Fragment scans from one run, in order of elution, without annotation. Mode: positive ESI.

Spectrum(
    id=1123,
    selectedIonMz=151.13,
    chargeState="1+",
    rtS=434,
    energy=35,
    Mz=np.array([61.07, 72.94, 74.11, 75.03, 75.94, 88.16, 89.02, 90.04, 91.06, 101.98, 104.08, 105.23, 106.10, 107.91, 109.05, 115.04, 116.08, 122.05, 123.15, 127.25, 133.03, 134.09, 142.04, 151.08]),
    RelativeIntensity=np.array([256, 56, 27, 54, 24, 80, 875, 65, 132, 349, 422, 72, 225, 50, 91, 72, 27, 130, 52, 49, 1000, 356, 22, 74])
)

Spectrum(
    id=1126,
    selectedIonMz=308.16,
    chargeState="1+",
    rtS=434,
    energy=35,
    Mz=np.array([122.03, 140.06, 141.15, 272.31, 290.32]),
    RelativeIntensity=np.array([336, 1000, 24, 38, 79])
)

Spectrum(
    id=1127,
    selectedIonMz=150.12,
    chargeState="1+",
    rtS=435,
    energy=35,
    Mz=np.array([60.03, 60.93, 72.88, 75.07, 87.99, 89.08, 89.97, 91.08, 101.09, 101.99, 103.09, 104.08, 105.06, 106.16, 107.03, 108.10, 114.00, 115.21, 121.03, 132.15, 133.23, 150.15]),
    RelativeIntensity=np.array([102, 162, 55, 25, 572, 340, 286, 116, 195, 130, 260, 95, 147, 73, 191, 47, 51, 26, 74, 1000, 162, 38])
)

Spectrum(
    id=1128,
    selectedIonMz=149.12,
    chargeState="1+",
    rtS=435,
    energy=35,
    Mz=np.array([58.98, 59.96, 61.01, 86.41, 87.10, 88.05, 89.10, 90.05, 100.06, 101.00, 102.03, 103.04, 104.12, 105.09, 106.17, 107.12, 114.05, 119.96, 121.14, 125.70, 131.11, 132.13, 149.13]),
    RelativeIntensity=np.array([53, 203, 129, 27, 227, 534, 337, 79, 109, 37, 156, 104, 68, 118, 298, 73, 23, 88, 45, 21, 1000, 391, 48])
)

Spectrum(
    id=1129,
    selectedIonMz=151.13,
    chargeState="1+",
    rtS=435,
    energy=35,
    Mz=np.array([61.01, 73.03, 75.01, 89.10, 90.03, 91.01, 102.01, 104.10, 105.14, 106.08, 108.02, 115.02, 122.17, 133.07, 134.09, 151.11]),
    RelativeIntensity=np.array([167, 28, 35, 338, 115, 351, 158, 146, 25, 53, 277, 44, 36, 1000, 278, 24])
)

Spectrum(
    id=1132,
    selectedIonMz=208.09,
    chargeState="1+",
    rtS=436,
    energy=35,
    Mz=np.array([71.99, 74.00, 101.99, 118.19, 120.08, 146.04, 161.96, 163.18, 176.06, 179.14, 189.96, 191.10]),
    RelativeIntensity=np.array([29, 452, 237, 33, 339, 979, 581, 62, 178, 73, 109, 1000])
)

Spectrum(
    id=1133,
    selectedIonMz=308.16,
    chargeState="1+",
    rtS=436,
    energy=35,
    Mz=np.array([122.04, 140.10, 184.23, 272.20, 273.19, 290.21, 291.06]),
    RelativeIntensity=np.array([347, 1000, 25, 33, 29, 70, 20])
)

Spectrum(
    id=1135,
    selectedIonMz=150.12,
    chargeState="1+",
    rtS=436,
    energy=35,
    Mz=np.array([59.98, 61.02, 87.97, 89.10, 90.10, 91.06, 101.11, 103.10, 104.01, 105.07, 106.10, 107.05, 108.00, 121.07, 122.03, 132.05, 133.11, 150.26]),
    RelativeIntensity=np.array([76, 97, 169, 220, 467, 148, 66, 89, 35, 39, 35, 306, 132, 21, 21, 1000, 317, 21])
)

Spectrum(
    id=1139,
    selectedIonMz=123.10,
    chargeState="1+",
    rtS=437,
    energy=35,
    Mz=np.array([75.96]),
    RelativeIntensity=np.array([1000])
)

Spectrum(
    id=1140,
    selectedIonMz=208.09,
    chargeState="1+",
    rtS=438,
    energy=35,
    Mz=np.array([73.93, 91.03, 101.96, 118.05, 120.06, 122.04, 146.03, 147.16, 161.16, 162.06, 163.10, 172.06, 176.07, 178.98, 180.17, 190.05, 191.10]),
    RelativeIntensity=np.array([424, 21, 248, 53, 358, 25, 1000, 25, 113, 467, 75, 23, 209, 146, 39, 231, 958])
)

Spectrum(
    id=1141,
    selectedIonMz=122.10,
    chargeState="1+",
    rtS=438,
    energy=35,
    Mz=np.array([74.98, 75.98]),
    RelativeIntensity=np.array([1000, 254])
)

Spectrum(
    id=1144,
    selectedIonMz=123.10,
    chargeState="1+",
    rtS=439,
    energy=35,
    Mz=np.array([76.04]),
    RelativeIntensity=np.array([1000])
)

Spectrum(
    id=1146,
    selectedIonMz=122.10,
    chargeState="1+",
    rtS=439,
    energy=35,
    Mz=np.array([75.02, 75.95]),
    RelativeIntensity=np.array([1000, 260])
)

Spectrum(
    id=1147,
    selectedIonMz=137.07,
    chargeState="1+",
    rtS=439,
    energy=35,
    Mz=np.array([89.94, 91.05, 118.98, 120.07]),
    RelativeIntensity=np.array([1000, 30, 47, 83])
)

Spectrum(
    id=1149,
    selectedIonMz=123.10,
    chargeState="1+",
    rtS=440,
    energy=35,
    Mz=np.array([75.02, 76.02]),
    RelativeIntensity=np.array([437, 1000])
)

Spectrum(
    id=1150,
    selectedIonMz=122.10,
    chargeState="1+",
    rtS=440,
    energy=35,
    Mz=np.array([75.03, 75.96]),
    RelativeIntensity=np.array([1000, 238])
)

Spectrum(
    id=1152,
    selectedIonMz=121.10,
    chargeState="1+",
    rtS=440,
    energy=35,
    Mz=np.array([73.99, 75.01]),
    RelativeIntensity=np.array([1000, 576])
)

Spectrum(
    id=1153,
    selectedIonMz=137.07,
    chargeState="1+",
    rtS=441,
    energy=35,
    Mz=np.array([90.00, 91.01, 118.90, 119.96]),
    RelativeIntensity=np.array([1000, 30, 45, 79])
)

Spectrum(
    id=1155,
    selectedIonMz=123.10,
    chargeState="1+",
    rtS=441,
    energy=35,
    Mz=np.array([75.00, 76.00]),
    RelativeIntensity=np.array([407, 1000])
)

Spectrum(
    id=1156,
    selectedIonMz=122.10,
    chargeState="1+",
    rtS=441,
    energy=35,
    Mz=np.array([75.04, 75.99]),
    RelativeIntensity=np.array([1000, 252])
)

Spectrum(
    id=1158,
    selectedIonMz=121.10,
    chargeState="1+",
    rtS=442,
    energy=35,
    Mz=np.array([74.01, 75.01]),
    RelativeIntensity=np.array([1000, 591])
)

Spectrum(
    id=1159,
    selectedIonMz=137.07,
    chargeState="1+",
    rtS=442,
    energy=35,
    Mz=np.array([90.01, 91.01, 118.91, 119.94]),
    RelativeIntensity=np.array([1000, 28, 44, 68])
)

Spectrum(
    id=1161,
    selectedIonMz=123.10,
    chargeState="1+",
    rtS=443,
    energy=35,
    Mz=np.array([75.11, 75.98]),
    RelativeIntensity=np.array([450, 1000])
)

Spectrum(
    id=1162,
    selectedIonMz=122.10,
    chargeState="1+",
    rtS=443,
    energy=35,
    Mz=np.array([75.04, 76.02]),
    RelativeIntensity=np.array([1000, 239])
)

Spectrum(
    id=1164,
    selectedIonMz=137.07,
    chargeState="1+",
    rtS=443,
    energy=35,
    Mz=np.array([89.97, 91.09, 118.96, 119.98]),
    RelativeIntensity=np.array([1000, 27, 44, 64])
)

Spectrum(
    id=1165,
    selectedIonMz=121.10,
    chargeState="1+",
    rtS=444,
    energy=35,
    Mz=np.array([74.02, 75.00]),
    RelativeIntensity=np.array([1000, 512])
)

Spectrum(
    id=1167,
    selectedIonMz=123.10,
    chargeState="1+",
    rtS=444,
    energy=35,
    Mz=np.array([75.03, 76.01]),
    RelativeIntensity=np.array([390, 1000])
)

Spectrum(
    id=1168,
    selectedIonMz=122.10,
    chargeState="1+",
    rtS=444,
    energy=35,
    Mz=np.array([74.99, 75.99]),
    RelativeIntensity=np.array([1000, 242])
)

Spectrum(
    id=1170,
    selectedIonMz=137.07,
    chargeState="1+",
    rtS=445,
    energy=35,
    Mz=np.array([89.99, 91.00, 118.95, 119.95]),
    RelativeIntensity=np.array([1000, 29, 41, 75])
)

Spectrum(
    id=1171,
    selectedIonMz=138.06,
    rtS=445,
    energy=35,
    Mz=np.array([75.02, 77.11, 90.09, 91.06, 92.12, 94.12, 101.93, 105.95, 107.90, 109.10, 110.13, 115.10, 117.37, 120.00, 121.04, 126.29, 128.86, 135.53, 138.05]),
    RelativeIntensity=np.array([146, 302, 69, 551, 83, 73, 28, 122, 36, 92, 87, 36, 1000, 695, 86, 957, 35, 32, 332])
)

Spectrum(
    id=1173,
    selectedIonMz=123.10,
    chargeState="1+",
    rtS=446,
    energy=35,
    Mz=np.array([75.06, 76.04]),
    RelativeIntensity=np.array([399, 1000])
)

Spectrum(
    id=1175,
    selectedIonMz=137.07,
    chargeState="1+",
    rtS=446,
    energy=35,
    Mz=np.array([89.98, 90.94, 118.99, 120.01]),
    RelativeIntensity=np.array([1000, 29, 46, 69])
)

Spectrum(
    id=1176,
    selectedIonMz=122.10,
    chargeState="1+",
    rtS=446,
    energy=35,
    Mz=np.array([75.01, 76.01]),
    RelativeIntensity=np.array([1000, 247])
)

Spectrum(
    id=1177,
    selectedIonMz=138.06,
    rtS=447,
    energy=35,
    Mz=np.array([73.04, 75.06, 77.07, 81.08, 81.99, 89.12, 89.98, 91.09, 91.98, 94.04, 95.13, 95.97, 106.03, 108.99, 110.06, 117.32, 118.01, 120.00, 121.02, 125.84, 126.55, 128.99, 135.36, 138.12]),
    RelativeIntensity=np.array([32, 165, 301, 32, 30, 22, 147, 511, 103, 48, 45, 63, 131, 154, 93, 1000, 23, 697, 145, 479, 676, 49, 98, 396])
)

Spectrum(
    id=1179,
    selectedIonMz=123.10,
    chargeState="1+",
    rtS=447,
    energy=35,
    Mz=np.array([62.01, 75.02, 75.99]),
    RelativeIntensity=np.array([22, 383, 1000])
)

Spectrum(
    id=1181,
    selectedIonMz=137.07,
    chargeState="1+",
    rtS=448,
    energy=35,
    Mz=np.array([89.99, 90.95, 118.93, 120.07]),
    RelativeIntensity=np.array([1000, 29, 40, 70])
)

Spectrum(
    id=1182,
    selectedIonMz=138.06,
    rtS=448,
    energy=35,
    Mz=np.array([75.01, 76.97, 89.05, 90.10, 91.05, 92.04, 93.08, 94.06, 96.05, 102.05, 105.97, 109.01, 109.98, 117.34, 120.04, 121.11, 126.22, 129.00, 135.04, 138.10]),
    RelativeIntensity=np.array([129, 237, 28, 166, 466, 106, 22, 100, 61, 24, 139, 52, 115, 985, 689, 93, 1000, 57, 63, 441])
)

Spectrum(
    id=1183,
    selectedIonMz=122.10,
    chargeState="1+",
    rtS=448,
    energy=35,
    Mz=np.array([75.05, 75.98]),
    RelativeIntensity=np.array([1000, 246])
)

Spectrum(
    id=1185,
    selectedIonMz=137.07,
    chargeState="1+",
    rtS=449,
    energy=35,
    Mz=np.array([89.11, 90.00, 91.04, 116.88, 117.72, 119.04, 120.10, 125.78]),
    RelativeIntensity=np.array([409, 1000, 62, 30, 60, 108, 102, 39])
)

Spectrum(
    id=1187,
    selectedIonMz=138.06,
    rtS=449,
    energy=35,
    Mz=np.array([73.15, 75.04, 77.05, 89.02, 90.01, 90.99, 92.05, 94.03, 94.98, 96.07, 106.06, 109.20, 110.14, 117.35, 119.09, 120.00, 121.08, 125.86, 126.47, 134.22, 135.19, 138.00]),
    RelativeIntensity=np.array([24, 124, 200, 26, 179, 412, 110, 89, 39, 37, 129, 65, 107, 1000, 23, 539, 93, 320, 577, 28, 93, 346])
)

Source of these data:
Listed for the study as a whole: Medicago truncatula, blank sample
Acquired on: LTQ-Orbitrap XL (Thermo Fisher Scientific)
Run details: cultivar: Jemalong A17; organism: Medicago truncatula; tissue: shoot; treatment: 13C-labeled
Project: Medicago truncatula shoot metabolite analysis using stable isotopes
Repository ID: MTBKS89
